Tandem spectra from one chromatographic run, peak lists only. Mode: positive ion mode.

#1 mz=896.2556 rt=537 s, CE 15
[86.097; 46 | 129.102; 68 | 319.258; 57 | 676.607; 42 | 724.369; 45 | 751.243; 49 | 774.818; 47 | 783.739; 48 | 785.012; 71 | 811.339; 87 | 817.113; 60 | 828.802; 74 | 832.985; 47 | 834.059; 85 | 840.616; 58 | 850.780; 99 | 872.128; 100 | 874.230; 63 | 875.625; 53 | 878.465; 44 | 878.924; 58 | 881.656; 89 | 882.283; 58 | 883.653; 62 | 892.057; 61 | 894.200; 49 | 894.663; 46 | 894.734; 76]

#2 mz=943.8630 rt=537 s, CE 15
[120.081; 56 | 671.208; 56 | 690.119; 55 | 758.199; 67 | 772.321; 45 | 840.111; 54 | 842.937; 76 | 856.249; 57 | 876.708; 49 | 881.966; 50 | 883.384; 46 | 883.850; 46 | 888.435; 45 | 888.459; 45 | 893.805; 66 | 905.206; 64 | 909.207; 55 | 909.247; 45 | 909.491; 51 | 915.846; 47 | 923.400; 67 | 923.944; 61 | 924.669; 46 | 939.017; 77 | 939.119; 66 | 940.098; 72 | 940.138; 100 | 942.284; 79]

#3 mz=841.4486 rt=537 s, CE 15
[84.082; 62 | 86.097; 78 | 129.102; 100 | 336.176; 76 | 699.400; 41 | 714.575; 44 | 717.939; 41 | 723.697; 50 | 729.826; 63 | 750.674; 59 | 751.796; 46 | 753.713; 50 | 781.266; 48 | 784.813; 75 | 806.516; 68 | 814.943; 54 | 820.640; 82 | 824.354; 65 | 828.330; 51 | 828.431; 45 | 830.080; 61 | 830.206; 44 | 830.288; 40 | 832.750; 64 | 834.622; 52 | 836.564; 49 | 839.198; 40 | 839.303; 46]

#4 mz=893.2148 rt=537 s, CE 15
[86.097; 71 | 120.081; 50 | 129.103; 92 | 642.354; 44 | 679.697; 51 | 717.441; 38 | 725.225; 48 | 760.138; 50 | 775.662; 100 | 794.490; 44 | 822.845; 59 | 825.009; 37 | 829.163; 65 | 829.627; 37 | 841.380; 44 | 844.309; 59 | 851.013; 58 | 856.261; 44 | 868.434; 75 | 869.387; 39 | 869.852; 44 | 877.944; 51 | 887.855; 59 | 888.982; 38 | 890.386; 56 | 891.025; 43 | 891.124; 66 | 891.474; 39]

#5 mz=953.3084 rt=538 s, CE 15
[86.097; 38 | 120.082; 53 | 129.103; 61 | 279.047; 35 | 763.593; 39 | 793.775; 38 | 801.986; 56 | 825.503; 34 | 829.112; 33 | 845.795; 31 | 855.095; 41 | 871.458; 97 | 882.456; 42 | 901.506; 100 | 906.509; 34 | 912.928; 37 | 923.380; 48 | 932.379; 56 | 937.834; 38 | 939.354; 31 | 940.601; 35 | 944.385; 35 | 945.785; 42 | 947.627; 86 | 947.902; 31 | 950.303; 43 | 951.512; 41 | 951.668; 34]

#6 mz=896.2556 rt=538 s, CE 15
[86.097; 60 | 129.105; 90 | 593.062; 47 | 750.970; 89 | 765.359; 60 | 807.970; 54 | 809.640; 98 | 818.909; 43 | 821.676; 99 | 822.648; 48 | 840.848; 72 | 842.922; 45 | 857.303; 72 | 861.863; 47 | 864.895; 53 | 865.731; 79 | 868.320; 78 | 876.720; 56 | 876.989; 43 | 880.059; 56 | 880.429; 47 | 881.118; 73 | 883.956; 43 | 884.168; 43 | 886.295; 100 | 892.159; 49 | 893.721; 56 | 894.340; 59]

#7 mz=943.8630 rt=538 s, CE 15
[294.863; 87 | 686.625; 33 | 747.715; 45 | 799.135; 35 | 810.716; 57 | 814.775; 51 | 816.004; 53 | 818.420; 33 | 824.616; 55 | 875.046; 41 | 875.574; 34 | 881.671; 49 | 888.505; 37 | 889.589; 47 | 894.212; 39 | 896.415; 36 | 898.073; 39 | 912.037; 42 | 913.805; 33 | 916.988; 73 | 930.409; 61 | 938.490; 44 | 938.565; 33 | 939.102; 42 | 939.415; 34 | 940.098; 47 | 940.554; 100 | 941.495; 65]

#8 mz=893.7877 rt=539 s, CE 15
[61.019; 60 | 68.064; 72 | 75.111; 46 | 86.107; 66 | 141.186; 52 | 745.068; 52 | 770.214; 52 | 770.299; 42 | 780.200; 71 | 786.022; 57 | 789.384; 46 | 806.951; 90 | 813.438; 65 | 821.953; 50 | 822.879; 39 | 824.330; 45 | 824.499; 100 | 826.974; 42 | 837.731; 44 | 842.284; 38 | 842.467; 75 | 851.437; 48 | 852.456; 54 | 862.595; 39 | 875.824; 48 | 887.146; 52 | 891.384; 38 | 891.929; 51]

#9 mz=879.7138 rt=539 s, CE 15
[86.097; 50 | 129.103; 35 | 136.076; 41 | 623.486; 40 | 676.083; 59 | 705.505; 43 | 746.405; 40 | 755.737; 37 | 766.275; 32 | 772.087; 34 | 783.093; 34 | 798.700; 61 | 821.852; 35 | 833.733; 33 | 835.108; 38 | 838.742; 47 | 842.976; 44 | 846.053; 58 | 847.907; 64 | 848.370; 47 | 853.550; 59 | 854.139; 100 | 858.287; 51 | 862.998; 35 | 865.188; 36 | 865.391; 58 | 868.089; 50 | 868.689; 39]

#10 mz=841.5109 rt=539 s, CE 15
[84.082; 70 | 86.097; 93 | 110.072; 58 | 120.082; 100 | 129.102; 46 | 136.077; 95 | 699.879; 42 | 741.334; 79 | 766.102; 46 | 778.441; 46 | 783.861; 47 | 786.003; 53 | 787.989; 77 | 788.881; 67 | 794.298; 57 | 794.584; 68 | 805.928; 57 | 807.448; 52 | 816.806; 68 | 820.243; 64 | 824.496; 55 | 825.007; 44 | 828.016; 45 | 828.931; 48 | 829.039; 59 | 830.636; 55 | 839.850; 64 | 841.501; 52]

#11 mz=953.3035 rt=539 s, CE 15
[129.103; 74 | 136.078; 52 | 203.048; 37 | 738.663; 54 | 803.617; 37 | 815.707; 38 | 816.628; 37 | 827.169; 97 | 829.048; 46 | 860.148; 45 | 887.957; 62 | 901.469; 49 | 903.649; 40 | 907.140; 47 | 910.520; 76 | 920.095; 44 | 937.433; 63 | 937.958; 100 | 938.159; 47 | 938.965; 44 | 942.140; 74 | 944.333; 52 | 946.344; 76 | 948.736; 40 | 948.838; 50 | 950.598; 41 | 951.698; 56 | 953.295; 54]

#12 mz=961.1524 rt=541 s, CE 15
[129.104; 36 | 700.851; 45 | 755.035; 62 | 760.182; 58 | 783.097; 67 | 793.615; 47 | 794.351; 34 | 804.562; 34 | 816.830; 42 | 833.855; 33 | 870.735; 61 | 875.255; 60 | 877.324; 38 | 885.266; 46 | 889.842; 58 | 890.462; 39 | 933.962; 38 | 941.083; 41 | 941.995; 37 | 942.843; 38 | 945.925; 100 | 946.122; 36 | 948.271; 41 | 949.716; 72 | 951.004; 42 | 951.970; 58 | 953.351; 46 | 954.795; 73]

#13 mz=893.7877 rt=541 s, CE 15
[84.081; 27 | 86.098; 38 | 120.082; 49 | 129.103; 37 | 136.076; 31 | 697.868; 46 | 737.248; 34 | 794.716; 30 | 811.611; 30 | 825.506; 26 | 826.367; 67 | 830.036; 32 | 845.801; 39 | 851.440; 28 | 852.367; 53 | 872.096; 26 | 875.854; 31 | 877.182; 51 | 880.601; 31 | 883.228; 34 | 887.532; 26 | 887.903; 31 | 888.134; 28 | 890.444; 40 | 891.057; 39 | 891.631; 31 | 891.850; 28 | 893.797; 100]

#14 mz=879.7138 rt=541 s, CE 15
[86.097; 59 | 129.101; 51 | 129.104; 64 | 201.124; 43 | 666.612; 50 | 674.146; 46 | 675.134; 61 | 678.658; 57 | 731.374; 46 | 737.006; 77 | 773.094; 66 | 773.775; 47 | 794.894; 51 | 801.809; 66 | 839.157; 100 | 839.368; 59 | 840.173; 69 | 846.692; 47 | 854.954; 56 | 862.058; 57 | 863.732; 70 | 866.438; 49 | 867.684; 79 | 873.193; 48 | 873.228; 52 | 877.578; 46 | 877.880; 65 | 879.723; 45]

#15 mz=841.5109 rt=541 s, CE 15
[84.081; 56 | 86.097; 43 | 120.083; 100 | 129.103; 90 | 631.919; 34 | 734.378; 38 | 745.680; 35 | 749.147; 38 | 756.169; 35 | 756.845; 35 | 757.538; 77 | 759.344; 36 | 765.315; 45 | 769.434; 61 | 771.892; 96 | 781.408; 37 | 801.914; 36 | 804.215; 38 | 812.107; 35 | 819.850; 39 | 825.672; 41 | 827.302; 46 | 827.567; 36 | 829.332; 40 | 829.547; 35 | 829.799; 65 | 831.262; 93 | 839.680; 48]

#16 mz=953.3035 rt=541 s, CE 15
[129.104; 54 | 717.430; 48 | 786.151; 39 | 801.936; 90 | 825.508; 48 | 837.194; 39 | 856.668; 51 | 859.466; 62 | 884.531; 53 | 886.562; 48 | 889.769; 43 | 924.622; 38 | 926.038; 51 | 933.974; 37 | 940.067; 61 | 941.855; 38 | 942.022; 52 | 946.606; 43 | 947.100; 55 | 947.497; 74 | 948.488; 93 | 948.847; 69 | 949.104; 55 | 949.373; 45 | 950.602; 100 | 951.496; 46 | 951.724; 45 | 953.303; 46]

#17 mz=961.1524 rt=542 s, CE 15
[754.818; 33 | 784.928; 35 | 793.595; 35 | 819.016; 66 | 844.561; 47 | 877.596; 42 | 885.230; 52 | 887.828; 38 | 890.901; 29 | 897.489; 29 | 900.562; 30 | 915.627; 77 | 919.221; 69 | 919.297; 32 | 920.791; 66 | 925.361; 31 | 927.423; 51 | 932.362; 50 | 944.714; 45 | 947.625; 37 | 948.036; 32 | 949.172; 40 | 954.224; 35 | 955.594; 37 | 956.433; 100 | 956.480; 39 | 956.587; 59 | 959.471; 56]

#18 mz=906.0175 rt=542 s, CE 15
[51.061; 62 | 60.091; 46 | 68.937; 47 | 69.072; 48 | 100.004; 61 | 101.062; 55 | 124.853; 57 | 250.873; 48 | 781.197; 85 | 793.684; 74 | 794.853; 59 | 810.930; 61 | 823.814; 46 | 828.817; 56 | 840.305; 100 | 840.560; 47 | 842.961; 53 | 849.909; 49 | 849.976; 52 | 851.400; 55 | 851.845; 92 | 853.249; 55 | 864.629; 49 | 878.617; 89 | 882.408; 53 | 886.275; 100 | 888.919; 71 | 902.425; 91]

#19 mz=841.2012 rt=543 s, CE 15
[84.081; 59 | 120.080; 40 | 129.103; 59 | 136.076; 37 | 216.098; 40 | 700.081; 36 | 717.439; 53 | 735.091; 51 | 735.895; 36 | 748.496; 43 | 787.840; 44 | 792.654; 36 | 802.060; 45 | 805.328; 40 | 815.850; 41 | 819.239; 65 | 819.315; 43 | 824.886; 41 | 825.162; 43 | 829.098; 36 | 830.156; 45 | 830.653; 46 | 837.175; 100 | 838.128; 47 | 838.519; 67 | 839.338; 40 | 839.480; 45 | 839.558; 56]

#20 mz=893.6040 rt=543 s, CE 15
[120.082; 45 | 129.102; 69 | 621.119; 43 | 638.097; 45 | 727.495; 47 | 741.701; 83 | 750.293; 33 | 770.730; 52 | 791.286; 34 | 796.758; 37 | 804.109; 33 | 824.506; 35 | 826.304; 41 | 829.828; 35 | 832.946; 41 | 840.046; 39 | 870.434; 37 | 871.738; 35 | 879.204; 43 | 882.372; 36 | 885.711; 43 | 886.685; 38 | 889.132; 34 | 889.600; 60 | 891.590; 100 | 891.965; 44 | 892.043; 42 | 893.613; 32]

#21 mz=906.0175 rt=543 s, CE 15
[86.098; 42 | 102.088; 40 | 120.081; 37 | 129.103; 46 | 714.206; 40 | 759.505; 59 | 760.395; 40 | 762.010; 31 | 807.422; 43 | 809.722; 39 | 811.888; 30 | 820.133; 69 | 831.891; 35 | 836.308; 55 | 842.335; 41 | 842.481; 39 | 848.477; 38 | 853.427; 100 | 857.410; 43 | 861.992; 33 | 883.995; 48 | 887.746; 36 | 888.945; 31 | 890.700; 63 | 893.265; 37 | 894.786; 31 | 897.454; 44 | 902.784; 44]

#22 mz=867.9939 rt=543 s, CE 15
[120.082; 66 | 129.101; 48 | 664.970; 48 | 730.760; 58 | 736.899; 41 | 744.884; 45 | 749.438; 41 | 759.208; 48 | 768.573; 99 | 769.328; 54 | 769.407; 42 | 772.158; 37 | 777.300; 61 | 798.764; 67 | 814.362; 48 | 819.823; 61 | 829.965; 33 | 842.126; 41 | 847.843; 55 | 848.348; 34 | 853.450; 38 | 855.235; 36 | 855.263; 63 | 858.441; 42 | 862.003; 66 | 864.556; 57 | 865.268; 59 | 865.827; 100]

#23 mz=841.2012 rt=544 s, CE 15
[84.081; 44 | 86.097; 39 | 120.082; 53 | 129.103; 92 | 136.077; 72 | 688.189; 46 | 704.809; 100 | 753.920; 39 | 755.404; 35 | 771.404; 36 | 772.910; 50 | 784.559; 55 | 791.305; 47 | 793.227; 76 | 798.387; 40 | 799.128; 59 | 808.261; 52 | 812.076; 50 | 816.166; 41 | 826.352; 48 | 831.542; 39 | 832.888; 71 | 836.719; 41 | 837.679; 48 | 838.186; 49 | 838.584; 49 | 838.966; 84 | 839.204; 48]

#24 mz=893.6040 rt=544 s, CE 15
[84.081; 50 | 86.098; 58 | 86.955; 84 | 120.080; 45 | 129.104; 66 | 717.941; 44 | 745.428; 49 | 763.188; 84 | 818.934; 68 | 822.393; 65 | 828.930; 42 | 849.803; 54 | 852.081; 43 | 860.575; 57 | 861.915; 100 | 865.211; 44 | 869.317; 48 | 870.871; 45 | 873.555; 46 | 883.031; 50 | 883.222; 43 | 884.467; 56 | 887.725; 44 | 888.070; 86 | 888.541; 79 | 888.853; 42 | 891.322; 48 | 891.968; 97]

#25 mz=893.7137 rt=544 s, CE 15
[58.057; 98 | 62.007; 53 | 78.998; 79 | 129.104; 60 | 131.866; 59 | 303.695; 71 | 388.710; 56 | 717.441; 53 | 763.819; 72 | 775.464; 53 | 778.473; 97 | 798.233; 61 | 799.499; 54 | 813.127; 60 | 816.729; 92 | 835.633; 61 | 841.200; 61 | 843.489; 91 | 847.303; 66 | 855.177; 61 | 862.905; 53 | 863.538; 85 | 873.100; 59 | 873.801; 53 | 881.492; 84 | 884.582; 90 | 890.895; 94 | 891.319; 100]

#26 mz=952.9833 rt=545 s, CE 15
[703.285; 34 | 791.349; 33 | 801.713; 100 | 806.653; 34 | 834.041; 62 | 845.127; 30 | 850.921; 31 | 866.020; 40 | 871.185; 39 | 875.802; 33 | 882.661; 30 | 884.006; 31 | 898.319; 43 | 898.877; 41 | 900.472; 30 | 901.599; 31 | 906.883; 49 | 916.117; 40 | 918.591; 32 | 933.864; 37 | 939.817; 85 | 940.509; 33 | 943.619; 41 | 944.329; 37 | 944.606; 35 | 945.305; 35 | 949.615; 58 | 950.516; 54]

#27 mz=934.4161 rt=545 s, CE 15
[86.096; 45 | 120.082; 43 | 129.105; 42 | 703.773; 42 | 738.894; 39 | 786.982; 52 | 801.714; 49 | 807.607; 40 | 816.177; 74 | 820.246; 47 | 837.938; 80 | 854.374; 58 | 854.871; 94 | 870.624; 44 | 874.512; 40 | 876.152; 45 | 881.928; 45 | 894.200; 100 | 896.154; 77 | 909.568; 80 | 913.071; 49 | 913.659; 57 | 918.511; 43 | 923.143; 39 | 927.422; 39 | 929.364; 74 | 929.726; 84 | 930.567; 49]

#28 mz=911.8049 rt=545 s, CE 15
[120.081; 64 | 616.069; 57 | 765.507; 100 | 769.995; 65 | 780.410; 71 | 803.397; 55 | 804.283; 57 | 805.820; 71 | 832.802; 97 | 835.466; 90 | 838.368; 62 | 841.968; 78 | 848.055; 57 | 855.140; 79 | 860.171; 67 | 861.581; 67 | 872.858; 59 | 873.037; 56 | 878.597; 64 | 880.756; 80 | 881.688; 88 | 882.886; 54 | 894.594; 64 | 898.845; 91 | 902.368; 62 | 904.495; 59 | 905.413; 72 | 909.381; 62]

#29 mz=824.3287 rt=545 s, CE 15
[86.097; 40 | 120.082; 64 | 129.105; 56 | 136.075; 46 | 183.154; 43 | 638.312; 50 | 659.016; 46 | 664.580; 52 | 688.180; 54 | 700.002; 40 | 704.157; 46 | 711.182; 39 | 712.951; 49 | 714.902; 51 | 725.754; 42 | 752.398; 100 | 766.178; 72 | 767.430; 44 | 793.177; 54 | 793.255; 42 | 795.826; 43 | 802.054; 38 | 812.985; 95 | 813.152; 53 | 813.438; 57 | 816.461; 41 | 817.840; 41 | 822.409; 85]

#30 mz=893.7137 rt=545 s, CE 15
[86.096; 72 | 120.080; 31 | 129.102; 40 | 750.357; 42 | 772.067; 38 | 782.739; 29 | 798.536; 41 | 810.805; 29 | 813.726; 46 | 823.205; 29 | 834.065; 43 | 835.086; 31 | 847.595; 50 | 852.672; 55 | 862.121; 39 | 863.675; 32 | 868.969; 29 | 868.987; 61 | 870.897; 29 | 871.137; 35 | 879.314; 100 | 880.097; 78 | 880.844; 29 | 885.180; 55 | 885.430; 48 | 889.900; 61 | 891.338; 36 | 891.745; 61]

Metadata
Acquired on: Waters SYNAPT G2-S
